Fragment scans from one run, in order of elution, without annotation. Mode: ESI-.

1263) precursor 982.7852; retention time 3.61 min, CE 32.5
'281.2485': 100
'255.2331': 28
'982.7858': 6
'78.9574': 5
'283.2657': 4
'718.5349': 3
'448.2923': 2
'120.1210': 2
'302.2437': 2
'589.8235': 2

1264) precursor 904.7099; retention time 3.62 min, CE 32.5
'255.2327': 100
'78.9575': 83
'830.7158': 75
'168.0421': 58
'367.3563': 22
'829.7097': 14
'827.6999': 12
'169.0458': 8
'89.0229': 6
'648.6338': 6

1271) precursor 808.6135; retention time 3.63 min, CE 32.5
'115.9193': 100
'158.9743': 43
'100.9320': 22
'97.0643': 3
'391.4583': 2
'624.2758': 2

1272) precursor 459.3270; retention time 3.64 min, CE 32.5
'459.3273': 100
'51.0372': 4
'312.7464': 3
'274.2404': 3
'401.8990': 3

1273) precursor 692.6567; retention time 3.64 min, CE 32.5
'59.0122': 100
'632.6388': 2

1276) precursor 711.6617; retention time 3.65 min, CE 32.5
'61.9868': 100
'59.0123': 25
'651.6483': 16
'393.3933': 8
'392.3901': 6
'603.6255': 2
'619.6240': 2

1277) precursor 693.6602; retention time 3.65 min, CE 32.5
'59.0123': 100
'60.0156': 5
'633.6432': 3

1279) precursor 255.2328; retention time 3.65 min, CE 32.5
'255.2327': 100
'255.1902': 1

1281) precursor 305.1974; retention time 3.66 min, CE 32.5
'305.1972': 100
'219.0873': 86
'289.1658': 45
'59.0122': 25
'141.0157': 21
'289.1937': 6
'163.0780': 4
'197.8027': 4
'131.9234': 4
'247.0816': 4

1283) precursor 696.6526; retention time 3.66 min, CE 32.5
'59.0122': 100
'61.9867': 55
'378.3699': 28
'636.6347': 23
'86.1134': 17
'368.2610': 16
'109.0490': 15
'130.9200': 15
'88.0321': 15
'62.9799': 14

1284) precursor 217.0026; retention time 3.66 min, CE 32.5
'59.0122': 100
'174.9915': 45
'217.0020': 31
'63.9891': 5
'136.8653': 5

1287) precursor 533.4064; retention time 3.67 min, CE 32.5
'59.0122': 100
'473.3851': 58
'219.0870': 15
'457.3541': 10
'387.2760': 10
'309.1607': 3
'367.8333': 3
'464.0441': 3
'219.8010': 2
'167.0618': 2

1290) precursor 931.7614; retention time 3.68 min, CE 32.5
'78.9575': 100
'168.0414': 94
'907.2770': 65
'643.7694': 63
'823.0501': 59
'213.9264': 58
'199.7640': 56
'116.9705': 51
'179.0874': 48
'208.1570': 48

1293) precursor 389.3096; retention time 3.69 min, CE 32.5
'59.0123': 100

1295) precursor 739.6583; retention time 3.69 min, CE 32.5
'61.9868': 100
'59.0123': 19
'679.6818': 9
'421.4247': 3
'377.3800': 2

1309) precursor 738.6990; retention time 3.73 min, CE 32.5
'678.6797': 100
'59.0123': 93
'420.4240': 50
'519.1317': 13
'630.6534': 12
'432.0755': 11
'365.2707': 10
'69.0379': 9

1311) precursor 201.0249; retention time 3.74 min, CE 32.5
'59.0123': 100
'201.0245': 21
'87.0073': 11
'157.0347': 8
'113.0592': 5
'159.0141': 4

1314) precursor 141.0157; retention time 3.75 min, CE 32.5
'59.0123': 100

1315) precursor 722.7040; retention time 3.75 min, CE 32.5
'59.0123': 100
'432.8389': 6
'522.3168': 5
'415.5080': 5
'144.1783': 5

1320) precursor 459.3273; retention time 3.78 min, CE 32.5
'459.3271': 100
'51.0374': 4
'297.1268': 2
'73.0364': 2

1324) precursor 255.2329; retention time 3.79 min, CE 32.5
'255.2327': 100
'255.2880': 1

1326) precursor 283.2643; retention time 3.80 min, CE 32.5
'283.2641': 100
'283.1395': 1

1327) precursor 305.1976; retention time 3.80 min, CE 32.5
'219.0873': 100
'305.1973': 98
'289.1665': 54
'59.0123': 20
'141.0152': 14
'163.0792': 7
'69.0836': 6
'67.9993': 6
'74.8936': 5
'58.9781': 5

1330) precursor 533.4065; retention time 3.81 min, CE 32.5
'59.0122': 100
'473.3852': 57
'219.0866': 13
'457.3539': 10
'387.2755': 8
'342.7925': 3
'372.8632': 3
'53.0260': 3

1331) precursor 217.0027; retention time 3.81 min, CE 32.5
'59.0123': 100
'174.9916': 36
'217.0023': 27
'61.9868': 12
'170.8862': 8
'82.0173': 4
'71.0126': 3

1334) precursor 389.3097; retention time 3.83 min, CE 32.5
'59.0123': 100

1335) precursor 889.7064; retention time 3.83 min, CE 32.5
'815.6777': 100
'739.0980': 91
'850.2222': 88
'191.9613': 84
'331.9184': 83
'675.4323': 81
'232.0535': 80
'444.3050': 80
'115.9165': 79
'218.9899': 78

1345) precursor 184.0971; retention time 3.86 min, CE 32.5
'184.0969': 100
'166.0863': 35
'87.0072': 23
'148.0757': 10
'85.0278': 3

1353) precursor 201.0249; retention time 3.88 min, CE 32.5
'59.0123': 100
'201.0246': 21
'87.0072': 16
'157.0344': 9
'113.0594': 7
'159.0137': 5
'157.0858': 2
'139.1116': 2

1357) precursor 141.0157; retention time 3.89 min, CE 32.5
'59.0123': 100

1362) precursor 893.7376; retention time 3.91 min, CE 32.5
'514.6641': 100
'369.2701': 91
'140.8229': 87
'62.3678': 81

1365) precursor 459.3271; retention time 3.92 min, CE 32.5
'459.3268': 100
'304.8017': 4
'51.0372': 3
'60.0085': 3
'199.0642': 2
'91.9686': 2
'62.9212': 2

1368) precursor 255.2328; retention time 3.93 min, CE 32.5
'255.2327': 100
'255.2877': 1

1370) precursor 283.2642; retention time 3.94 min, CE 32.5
'283.2641': 100
'283.1364': 1

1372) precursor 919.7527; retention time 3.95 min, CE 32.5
'401.9640': 100
'347.5245': 86
'102.5556': 84
'75.2102': 82
'303.4596': 82
'111.5775': 79
'269.7893': 78
'66.2429': 72

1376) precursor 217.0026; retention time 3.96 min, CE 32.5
'59.0123': 100
'174.9915': 40
'217.0027': 25
'61.9868': 24
'170.8866': 8
'97.0646': 3

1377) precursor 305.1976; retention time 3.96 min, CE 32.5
'305.1968': 100
'219.0873': 89
'289.1664': 56
'59.0123': 32
'141.0155': 28
'274.1019': 5
'145.1136': 5
'130.0864': 4
'67.9647': 4

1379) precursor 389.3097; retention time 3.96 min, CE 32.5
'59.0123': 100

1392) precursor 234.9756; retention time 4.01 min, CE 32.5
'59.0122': 100
'207.9526': 7
'148.9384': 3

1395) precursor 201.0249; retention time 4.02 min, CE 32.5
'59.0123': 100
'201.0247': 21
'87.0072': 14
'157.0342': 11
'113.0594': 5
'159.0133': 3
'139.0755': 3
'157.0850': 2

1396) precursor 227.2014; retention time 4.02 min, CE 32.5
'227.2011': 100
'227.1292': 9
'227.1659': 6
'227.2239': 4
'227.0917': 4
'227.0073': 3

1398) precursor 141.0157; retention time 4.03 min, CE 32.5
'59.0122': 100

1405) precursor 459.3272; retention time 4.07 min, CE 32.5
'459.3271': 100
'51.0375': 5
'51.0353': 3
'59.0122': 2
'430.2574': 2
'151.8710': 2

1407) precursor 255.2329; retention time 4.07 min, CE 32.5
'255.2327': 100
'255.2878': 1

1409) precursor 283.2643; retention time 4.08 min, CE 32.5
'283.2642': 100
'283.1384': 1

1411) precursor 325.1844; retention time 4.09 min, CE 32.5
'325.1842': 100
'183.0112': 9

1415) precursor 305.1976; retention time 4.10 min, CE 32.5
'305.1977': 100
'219.0870': 82
'289.1663': 47
'141.0154': 22
'59.0122': 20
'117.9294': 4

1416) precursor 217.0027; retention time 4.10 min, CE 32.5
'59.0122': 100
'174.9914': 34
'217.0027': 26
'61.9868': 24
'170.8863': 9
'90.0527': 4
'88.0266': 4
'113.8744': 4
'87.0603': 3

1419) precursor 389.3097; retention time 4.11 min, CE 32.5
'59.0123': 100

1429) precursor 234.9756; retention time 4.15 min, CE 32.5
'59.0122': 100
'207.9512': 7
'148.9380': 3
'234.9765': 2
'190.9841': 2

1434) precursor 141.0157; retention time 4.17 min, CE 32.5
'59.0123': 100

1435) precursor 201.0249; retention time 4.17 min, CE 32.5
'59.0123': 100
'201.0245': 19
'87.0071': 12
'157.0345': 8
'159.0138': 4
'113.0594': 3

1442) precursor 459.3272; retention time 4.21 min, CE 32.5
'459.3269': 100
'51.0372': 5
'163.0207': 2
'402.1647': 2
'344.2499': 2
'146.8308': 2
'175.1175': 2
'62.0230': 2
'76.0344': 2
'51.0352': 2

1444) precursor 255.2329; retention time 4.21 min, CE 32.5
'255.2327': 100
'255.2878': 1

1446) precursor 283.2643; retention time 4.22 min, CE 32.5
'283.2641': 100
'283.1383': 1
'283.2002': 1

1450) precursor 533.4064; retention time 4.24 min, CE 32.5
'59.0122': 100
'473.3845': 50
'219.0874': 12
'457.3549': 11
'387.2741': 10
'525.8065': 3
'511.6506': 3
'311.9448': 3
'135.8639': 2
'52.9298': 2

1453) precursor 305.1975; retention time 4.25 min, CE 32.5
'219.0873': 100
'305.1967': 100
'289.1663': 54
'59.0122': 31
'141.0155': 23
'248.2357': 6
'284.1381': 6
'103.0754': 6

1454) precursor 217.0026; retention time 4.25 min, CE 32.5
'59.0122': 100
'174.9917': 37
'217.0029': 28
'61.9867': 18
'170.8864': 9
'101.0553': 3

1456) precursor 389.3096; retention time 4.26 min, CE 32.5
'59.0122': 100

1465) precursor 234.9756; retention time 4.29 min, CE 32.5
'59.0122': 100
'207.9519': 7
'148.9379': 3
'234.9756': 3
'174.9536': 2

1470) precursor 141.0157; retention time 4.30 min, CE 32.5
'59.0122': 100

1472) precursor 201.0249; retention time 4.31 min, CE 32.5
'59.0122': 100
'201.0246': 23
'87.0073': 15
'157.0348': 10
'159.0139': 6
'113.0593': 5
'57.0329': 2

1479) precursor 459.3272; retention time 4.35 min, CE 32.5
'459.3270': 100
'51.0373': 5
'168.8084': 3
'280.3018': 3
'59.0122': 3
'387.0558': 2
'303.1193': 2
'341.9099': 2

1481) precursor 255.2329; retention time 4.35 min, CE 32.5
'255.2327': 100
'255.2878': 1

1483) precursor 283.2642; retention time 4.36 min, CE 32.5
'283.2641': 100
'201.0243': 1

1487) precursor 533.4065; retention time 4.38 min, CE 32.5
'59.0123': 100
'473.3861': 53
'219.0872': 13
'457.3543': 10
'387.2761': 10
'511.1458': 4
'217.9909': 4
'106.0381': 4
'80.9192': 3
'74.1003': 3

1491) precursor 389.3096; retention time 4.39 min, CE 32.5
'59.0122': 100

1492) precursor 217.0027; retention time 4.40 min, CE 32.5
'59.0123': 100
'174.9913': 37
'217.0025': 26
'61.9867': 21
'170.8861': 11
'136.8571': 5
'184.8188': 4
'188.2176': 4
'61.9947': 4
'140.9244': 4

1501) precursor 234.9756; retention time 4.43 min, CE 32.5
'59.0122': 100
'207.9519': 9
'234.9745': 4
'148.9373': 3
'175.9614': 3
'209.2467': 2

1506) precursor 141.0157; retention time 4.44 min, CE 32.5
'59.0123': 100

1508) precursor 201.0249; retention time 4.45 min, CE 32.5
'59.0123': 100
'201.0247': 27
'87.0072': 14
'157.0346': 8
'159.0139': 4
'113.0596': 3

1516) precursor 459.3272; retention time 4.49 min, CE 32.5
'459.3271': 100
'51.0373': 4
'438.0531': 3
'183.1021': 2
'90.0156': 2
'91.0771': 2
'80.9076': 2

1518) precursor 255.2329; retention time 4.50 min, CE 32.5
'255.2327': 100
'255.1900': 1
'255.2877': 1
'255.1766': 1

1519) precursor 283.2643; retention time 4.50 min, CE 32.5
'283.2642': 100
'223.0270': 1

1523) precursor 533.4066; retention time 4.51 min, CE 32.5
'59.0123': 100
'473.3849': 59
'219.0873': 15
'457.3528': 7
'387.2746': 5
'403.1609': 5
'471.0185': 5
'463.7787': 4
'273.2589': 4
'130.9701': 4

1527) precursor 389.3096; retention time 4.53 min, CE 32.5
'59.0122': 100

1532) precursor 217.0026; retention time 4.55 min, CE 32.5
'59.0123': 100
'174.9913': 38
'217.0030': 28
'61.9868': 21
'170.8859': 10
'152.0914': 5
'194.1491': 4

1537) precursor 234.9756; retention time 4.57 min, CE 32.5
'59.0122': 100
'207.9516': 7
'234.9740': 3
'190.9861': 2

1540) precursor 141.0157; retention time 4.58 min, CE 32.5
'59.0122': 100

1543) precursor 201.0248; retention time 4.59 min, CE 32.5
'59.0123': 100
'201.0247': 20
'87.0072': 15
'157.0348': 6
'113.0598': 4

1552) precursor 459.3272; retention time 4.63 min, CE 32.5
'459.3271': 100
'51.0373': 5
'273.7747': 2
'165.8813': 2
'68.0247': 2
'59.0124': 2
'371.7652': 2
'407.1204': 2
'75.0542': 2
'51.0353': 2

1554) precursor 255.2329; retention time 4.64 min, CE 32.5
'255.2327': 100
'255.1900': 1
'255.2877': 1

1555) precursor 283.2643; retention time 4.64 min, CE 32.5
'283.2641': 100
'283.1371': 1

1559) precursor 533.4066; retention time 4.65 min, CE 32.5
'59.0123': 100
'473.3853': 60
'219.0876': 10
'457.3562': 8
'387.2693': 7
'454.4250': 7
'527.1398': 6
'161.1002': 5
'378.1131': 5

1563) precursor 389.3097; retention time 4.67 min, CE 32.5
'59.0123': 100

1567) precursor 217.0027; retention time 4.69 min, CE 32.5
'59.0123': 100
'174.9914': 39
'217.0026': 29
'61.9867': 11
'170.8865': 8
'132.9807': 4
'130.9698': 3
'94.9546': 2
'128.9604': 2

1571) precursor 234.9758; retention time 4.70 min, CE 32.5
'59.0123': 100
'207.9518': 7
'234.9755': 4
'148.9378': 3
'131.9716': 2
'190.9851': 2

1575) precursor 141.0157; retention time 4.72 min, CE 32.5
'59.0123': 100

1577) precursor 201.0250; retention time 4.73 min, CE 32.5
'59.0123': 100
'201.0247': 20
'157.0345': 8
'87.0073': 4
'159.0139': 4

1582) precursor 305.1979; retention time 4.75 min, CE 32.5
'59.0123': 100
'141.0157': 71
'305.1973': 58
'219.0872': 54
'289.1662': 33
'141.0524': 4
'277.9250': 4
'115.8534': 3
'51.0487': 3

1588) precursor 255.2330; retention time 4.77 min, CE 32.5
'255.2328': 100
'255.2880': 1

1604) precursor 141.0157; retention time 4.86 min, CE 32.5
'59.0123': 100

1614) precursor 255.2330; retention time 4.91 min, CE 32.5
'255.2328': 100

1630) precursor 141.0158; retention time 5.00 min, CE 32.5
'59.0123': 100

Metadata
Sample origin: Homo sapiens
MS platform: Thermo Q Exactive Orbitrap
Run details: method: reversed-phase C18, negative mode; material: whole blood; clinical group: healthy control; extract: methanol; disease state: Healthy control; chromatography: Reversed phase; Phenomenex Kinetex C18 (30 x 2.1mm,1.7um)
Project: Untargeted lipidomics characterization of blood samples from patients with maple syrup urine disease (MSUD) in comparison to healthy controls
